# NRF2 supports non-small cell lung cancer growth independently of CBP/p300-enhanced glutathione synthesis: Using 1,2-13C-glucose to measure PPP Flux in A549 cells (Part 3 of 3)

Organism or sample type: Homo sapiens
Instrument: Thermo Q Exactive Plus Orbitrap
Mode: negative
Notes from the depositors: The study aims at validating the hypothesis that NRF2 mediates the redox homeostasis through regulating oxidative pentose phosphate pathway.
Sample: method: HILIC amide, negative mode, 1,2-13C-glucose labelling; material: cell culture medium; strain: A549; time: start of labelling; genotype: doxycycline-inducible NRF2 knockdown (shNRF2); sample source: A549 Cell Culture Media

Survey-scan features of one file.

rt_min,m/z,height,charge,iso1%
4.21,241.870,9.0e4,-,-
4.21,116.930,2.2e5,-,-
4.22,96.959,6.5e5,-,-
4.22,242.873,4.5e5,-,-
4.22,284.056,1.0e6,1,16
4.22,234.872,8.2e5,-,-
4.22,239.871,6.0e5,-,-
4.22,131.045,4.4e5,-,-
4.22,240.067,3.6e5,-,-
4.22,164.895,2.8e5,-,-
4.22,158.892,2.6e5,-,-
4.22,116.923,1.4e5,-,-
4.23,238.870,8.3e5,-,-
4.23,164.020,1.6e5,-,-
4.23,246.936,8.4e4,-,-
4.23,237.871,8.4e5,-,-
4.23,318.848,1.3e5,-,-
4.23,62.003,1.2e5,-,-
4.23,316.847,9.8e4,-,-
4.23,391.908,9.2e4,-,-
4.24,240.871,1.1e6,-,-
4.24,114.933,1.1e6,-,-
4.24,162.893,6.6e5,-,-
4.24,112.954,5.0e5,-,-
4.24,159.893,4.2e5,-,-
4.24,141.524,3.5e5,-,-
4.24,210.931,3.2e5,-,-
4.24,137.939,3.0e5,-,-
4.24,161.893,2.8e5,-,-
4.24,213.482,2.2e5,-,-
4.24,556.600,1.7e5,2,67
4.24,143.915,1.5e5,-,-
4.24,61.971,1.5e5,-,-
4.24,136.891,1.5e5,-,-
4.24,227.005,1.3e5,-,-
4.24,119.528,1.3e5,-,-
4.24,247.990,1.1e5,-,-
4.24,273.891,1.1e5,-,-
4.24,312.849,1.1e5,-,-
4.24,284.920,9.3e4,-,-
4.24,135.944,7.8e5,-,-
4.24,163.519,7.0e5,-,-
4.24,236.870,5.1e5,-,-
4.24,134.894,5.1e5,-,-
4.24,273.883,4.5e5,-,-
4.24,160.892,4.3e5,-,-
4.24,350.861,3.9e5,1,31
4.24,60.019,2.8e5,-,-
4.24,274.880,1.9e5,-,-
4.24,270.889,1.3e5,-,-
4.24,340.796,1.1e5,-,-
4.24,315.849,8.9e4,-,-
4.25,236.953,1.6e6,-,-
4.25,127.000,1.3e6,-,-
4.25,209.009,8.3e5,1,10
4.25,118.926,6.0e5,-,-
4.25,282.385,5.8e5,3,38
4.25,192.911,5.7e5,-,-
4.25,370.730,4.8e5,3,73
4.25,417.073,3.4e5,-,-
4.25,254.949,2.8e5,-,-
4.25,99.924,2.8e5,-,-
4.25,418.081,2.7e5,-,-
4.25,228.370,2.6e5,-,-
4.25,354.050,2.0e5,-,-
4.25,228.705,1.9e5,-,-
4.25,310.902,1.9e5,-,-
4.25,175.024,1.8e5,-,-
4.25,276.931,1.8e5,-,-
4.25,216.909,1.7e5,-,-
4.25,364.071,1.6e5,-,-
4.25,334.054,1.4e5,2,46
4.25,248.846,1.4e5,-,-
4.25,210.900,1.3e5,-,-
4.25,213.982,1.1e5,-,-
4.25,321.064,1.0e5,-,-
4.25,121.040,9.1e4,-,-
4.25,336.859,8.4e4,-,-
4.25,343.059,1.5e6,2,35
4.25,410.083,8.6e5,2,63
4.25,123.901,5.4e5,-,-
4.25,98.955,4.3e5,-,-
4.25,435.072,3.5e5,-,-
4.25,383.053,3.2e5,-,-
4.25,115.920,2.6e5,-,-
4.25,237.952,2.0e5,-,-
4.25,421.074,1.9e5,2,56
4.25,238.891,1.2e5,-,-
4.25,98.963,1.0e5,-,-
4.25,378.058,9.9e4,3,106
4.25,113.034,9.7e4,-,-
4.25,97.958,9.2e4,-,-
4.26,289.712,2.4e5,3,59
4.26,125.899,2.0e5,-,-
4.26,260.873,1.7e5,-,-
4.26,350.028,1.4e5,-,-
4.26,358.935,9.0e4,-,-
4.26,200.944,5.1e5,-,-
4.26,178.962,4.2e5,-,-
4.26,282.948,3.0e5,-,-
4.27,383.555,1.7e5,-,-
4.27,410.050,1.5e5,-,-
4.27,446.954,1.1e5,-,-
4.27,354.552,1.1e5,-,-
4.27,364.951,1.7e5,-,-
4.27,184.937,1.1e5,-,-
4.27,195.050,4.3e5,1,10
4.27,140.963,3.8e5,-,-
4.27,101.980,1.5e5,-,-
4.27,157.970,1.4e5,-,-
4.27,119.946,8.7e4,-,-
4.28,249.101,1.0e5,-,-
4.29,129.975,7.2e5,-,-
4.29,165.022,2.9e5,-,-
4.29,147.946,2.7e5,-,-
4.29,130.930,1.5e5,-,-
4.30,215.014,6.4e5,-,-
4.30,112.984,4.3e5,-,-
4.30,217.011,2.5e5,-,-
4.30,427.019,1.8e5,-,-
4.30,142.244,1.5e5,-,-
4.30,139.803,1.5e5,-,-
4.30,197.048,1.3e5,-,-
4.30,141.965,1.0e5,-,-
4.30,299.006,1.6e6,1,12
4.30,265.075,8.3e5,-,-
4.30,267.090,6.9e5,-,-
4.30,249.025,4.8e5,-,-
4.30,154.993,4.0e5,-,-
4.30,120.015,3.2e5,-,-
4.30,197.092,2.9e5,-,-
4.30,345.016,2.6e5,-,-
4.30,206.004,1.6e5,-,-
4.30,323.044,1.4e5,-,-
4.30,116.971,1.3e5,-,-
4.30,283.029,1.2e5,-,-
4.30,288.008,1.1e5,-,-
4.30,248.846,1.1e5,-,-
4.30,346.260,1.0e5,-,-
4.31,463.012,6.2e5,-,-
4.31,263.013,2.5e5,-,-
4.31,222.030,1.5e5,-,-
4.31,574.994,1.3e5,-,-
4.31,109.985,1.3e5,-,-
4.31,295.085,1.2e5,-,-
4.31,117.000,1.1e5,-,-
4.31,455.014,1.6e6,1,14
4.31,633.036,1.4e6,1,16
4.31,181.009,8.7e5,-,-
4.31,537.017,8.6e5,1,18
4.31,715.039,4.4e5,-,-
4.31,327.057,3.5e5,-,-
4.31,619.020,3.5e5,-,-
4.31,276.992,3.2e5,-,-
4.31,294.982,2.9e5,-,-
4.31,358.995,2.8e5,-,-
4.31,545.015,2.7e5,-,-
4.31,440.998,2.5e5,-,-
4.31,122.021,2.4e5,-,-
4.31,194.988,2.3e5,-,-
4.31,523.001,2.1e5,-,-
4.31,180.037,2.0e5,-,-
4.31,137.026,1.8e5,-,-
4.31,351.112,1.8e5,-,-
4.31,127.995,1.7e5,-,-
4.31,139.806,1.6e5,-,-
4.31,382.013,1.6e5,-,-
4.31,142.242,1.5e5,-,-
4.31,492.991,1.5e5,-,-
4.31,390.001,1.3e5,-,-
4.31,739.000,1.2e5,-,-
4.31,213.049,1.1e5,-,-
4.31,307.998,1.1e5,-,-
4.31,85.003,9.7e4,-,-
4.31,142.074,8.5e4,-,-
4.31,365.031,8.5e4,-,-
4.31,76.256,8.4e4,-,-
4.31,509.022,1.7e5,-,-
4.31,404.160,1.7e5,-,-
4.31,123.011,1.0e5,-,-
4.31,126.055,1.0e5,-,-
4.31,242.103,1.0e5,-,-
4.32,82.002,2.2e5,-,-
4.32,142.995,1.6e5,-,-
4.32,656.997,1.5e5,-,-
4.32,268.130,1.4e5,-,-
4.32,266.078,1.2e5,-,-
4.32,410.987,9.6e4,-,-
4.32,627.018,1.3e5,-,-
4.32,464.016,9.3e4,-,-
4.32,207.045,8.7e4,-,-
4.33,381.009,9.9e5,-,-
4.33,134.046,7.9e5,-,-
4.33,135.019,1.3e5,-,-
4.33,149.944,1.3e5,-,-
4.33,336.964,8.4e4,-,-
4.33,213.149,1.3e5,-,-
4.33,60.014,1.2e5,-,-
4.33,227.165,1.1e5,-,-
4.33,249.099,1.0e5,-,-
4.34,95.979,1.0e5,-,-
4.34,83.024,9.2e5,-,-
4.34,119.946,1.8e5,-,-
4.34,157.970,1.8e5,-,-
4.34,284.990,1.2e5,-,-
4.34,112.998,1.1e5,-,-
4.34,97.039,1.1e5,-,-
4.34,225.186,9.3e4,-,-
4.34,94.029,9.1e4,-,-
4.34,125.899,1.3e5,-,-
4.34,356.978,9.9e4,-,-
4.35,117.927,1.2e6,-,-
4.35,101.980,2.3e5,-,-
4.35,375.061,1.7e5,-,-
4.35,248.960,1.4e5,-,-
4.35,248.986,1.4e5,-,-
4.35,432.065,1.0e5,-,-
4.35,103.955,9.9e4,-,-
4.35,148.969,8.8e4,-,-
4.35,179.055,8.4e4,-,-
4.35,169.992,8.3e4,-,-
4.35,94.979,7.9e5,1,10
4.35,96.959,3.4e5,-,-
4.35,141.072,2.7e5,-,-
4.35,282.385,2.7e5,-,-
4.35,421.074,2.2e5,-,-
4.35,163.519,1.7e5,-,-
4.35,289.712,1.6e5,-,-
4.35,72.992,1.5e5,-,-
4.35,325.311,1.1e5,-,-
4.36,169.877,2.4e5,-,-
4.36,117.018,2.2e5,-,-
4.36,105.045,8.9e4,-,-
4.36,121.040,8.8e4,-,-
4.36,280.380,8.3e4,-,-
4.36,106.040,8.4e5,-,-
4.36,109.039,1.9e5,-,-
4.37,424.081,4.3e5,2,60
4.37,159.938,1.7e5,-,-
4.37,370.731,1.7e5,-,-
4.37,238.870,1.3e5,-,-
4.37,284.056,1.1e5,-,-
4.37,418.079,1.0e5,-,-
4.38,410.083,8.6e5,2,52
4.38,212.979,8.3e5,-,-
4.38,343.059,5.5e5,2,46
4.38,364.070,5.1e5,2,35
4.38,116.933,3.4e5,-,-
4.38,125.899,2.3e5,-,-
4.38,372.062,2.2e5,2,52
4.38,141.011,2.0e5,-,-
4.38,116.887,1.6e5,-,-
4.38,228.370,1.5e5,-,-
4.38,248.846,1.4e5,-,-
4.38,223.038,9.2e4,-,-
4.38,447.084,8.7e4,-,-
4.38,240.871,1.8e5,-,-
4.38,237.871,1.4e5,-,-
4.39,383.881,1.3e5,-,-
4.39,234.872,1.2e5,-,-
4.39,162.893,1.1e5,-,-
4.40,116.933,3.4e5,-,-
4.40,249.101,1.0e5,-,-
4.41,363.554,1.0e5,-,-
4.41,239.871,9.4e4,-,-
4.41,165.515,9.0e4,-,-
4.41,164.078,1.2e5,-,-
4.41,158.993,9.0e4,-,-
4.42,153.007,2.0e5,-,-
4.42,140.961,1.4e5,-,-
4.42,121.023,1.2e5,-,-
4.42,216.004,9.1e4,-,-
4.42,175.002,7.7e5,-,-
4.42,205.012,4.2e5,-,-
4.42,60.001,1.7e5,-,-
4.42,332.038,1.1e5,-,-
4.42,92.024,1.1e5,-,-
4.42,379.055,9.1e4,-,-
4.42,241.181,8.5e4,-,-
4.43,283.538,1.3e5,-,-
4.43,169.123,1.2e5,-,-
4.43,240.042,8.6e4,-,-
4.44,351.012,1.0e6,1,19
4.44,285.041,9.8e5,1,18
4.44,114.933,9.6e5,-,-
4.44,241.050,5.2e5,1,17
4.44,197.060,1.5e5,-,-
4.44,184.052,1.2e5,-,-
4.44,100.932,1.1e5,-,-
4.44,345.025,1.1e5,-,-
4.44,248.847,9.9e4,-,-
4.44,82.258,8.8e4,-,-
4.44,116.933,3.9e5,-,-
4.44,371.727,1.9e5,-,-
4.44,125.899,1.8e5,-,-
4.44,175.503,1.3e5,-,-
4.44,61.987,1.0e5,-,-
4.45,371.393,5.6e5,-,-
4.45,212.995,2.3e5,-,-
4.45,62.003,1.8e5,-,-
4.45,60.031,1.8e5,-,-
4.45,213.974,1.7e5,2,35
4.45,141.070,1.7e5,-,-
4.45,103.002,1.6e5,-,-
4.45,116.968,1.5e5,-,-
4.45,249.100,1.3e5,-,-
4.45,172.008,9.7e4,-,-
4.46,96.968,1.4e6,-,-
4.46,378.386,2.1e5,3,90
4.46,557.091,1.4e5,2,77
4.46,115.039,6.0e5,-,-
4.46,135.970,2.8e5,-,-
4.46,425.123,1.6e5,-,-
4.46,206.500,1.6e5,-,-
4.46,276.582,8.8e4,-,-
4.47,105.045,9.6e4,-,-
4.47,107.035,9.0e4,-,-
4.48,242.705,4.3e5,-,-
4.48,389.061,9.1e4,-,-
4.48,329.050,3.0e5,-,-
4.48,342.567,2.9e5,-,-
4.48,398.124,1.8e5,-,-
4.48,376.556,1.4e5,-,-
4.48,386.544,1.4e5,-,-
4.48,120.016,1.3e5,-,-
4.48,378.317,1.2e5,-,-
4.48,248.847,9.6e4,-,-
4.49,118.926,5.8e5,-,-
4.49,356.049,4.2e5,2,53
4.49,60.019,2.2e5,-,-
4.49,370.060,1.4e5,-,-
4.49,141.070,1.2e5,-,-
4.49,142.517,1.4e6,-,-
4.49,132.922,8.2e5,-,-
4.49,88.987,4.2e5,-,-
4.49,243.040,2.2e5,-,-
4.49,378.720,2.1e5,-,-
4.49,302.055,1.5e5,-,-
4.49,327.087,9.4e4,-,-
4.50,375.553,1.0e6,2,54
4.50,371.058,5.9e5,-,-
4.50,125.042,4.8e5,-,-
4.50,381.734,2.9e5,3,72
4.50,419.089,2.8e5,-,-
4.50,417.072,2.1e5,1,30
4.50,355.557,1.7e5,-,-
4.50,730.132,1.5e5,1,59
4.50,116.923,1.3e5,-,-
4.50,343.069,1.3e5,-,-
4.50,320.572,1.3e5,-,-
4.50,377.075,9.9e4,-,-
4.50,106.040,7.6e5,-,-
4.50,573.105,2.9e5,2,66
4.50,68.013,2.1e5,-,-
4.50,109.040,2.0e5,-,-
4.50,125.899,1.9e5,-,-
4.50,116.886,1.4e5,-,-
4.50,311.296,1.1e5,-,-
4.50,584.095,9.0e4,-,-
4.50,183.138,1.1e5,-,-
4.50,121.040,9.9e4,-,-
4.50,367.566,8.5e4,-,-
4.50,155.007,8.4e4,-,-
4.51,369.726,1.7e5,-,-
4.51,362.399,5.0e5,-,-
4.51,265.043,2.5e5,-,-
4.51,228.042,8.7e4,-,-
4.53,362.733,3.5e5,-,-
4.53,99.924,2.9e5,-,-
4.53,361.020,1.4e5,-,-
4.53,565.113,1.2e5,-,-
4.53,141.070,1.1e5,-,-
4.53,141.010,9.7e4,-,-
4.53,132.867,8.5e4,-,-
4.53,252.948,8.3e4,-,-
4.53,94.979,1.1e6,-,-
4.53,134.046,6.9e5,-,-
4.53,125.042,5.6e5,-,-
4.53,314.930,4.3e5,-,-
4.53,364.047,3.1e5,2,32
4.53,376.741,2.8e5,-,-
4.53,416.413,2.7e5,-,-
4.53,125.899,1.9e5,-,-
4.53,116.968,1.7e5,-,-
4.53,370.730,1.5e5,-,-
4.53,248.987,1.4e5,-,-
4.53,130.991,1.4e5,-,-
4.53,180.006,1.2e5,-,-
4.53,382.403,1.1e5,-,-
4.53,249.100,1.1e5,-,-
4.53,401.078,9.7e4,-,-
4.53,295.085,8.6e4,-,-
4.54,120.522,7.8e5,-,-
4.54,116.933,3.7e5,-,-
4.54,544.102,1.4e5,2,95
4.54,189.040,1.1e5,-,-
4.54,116.923,1.6e5,-,-
4.54,376.406,4.4e5,-,-
4.54,116.886,1.9e5,-,-
4.54,143.020,1.3e5,-,-
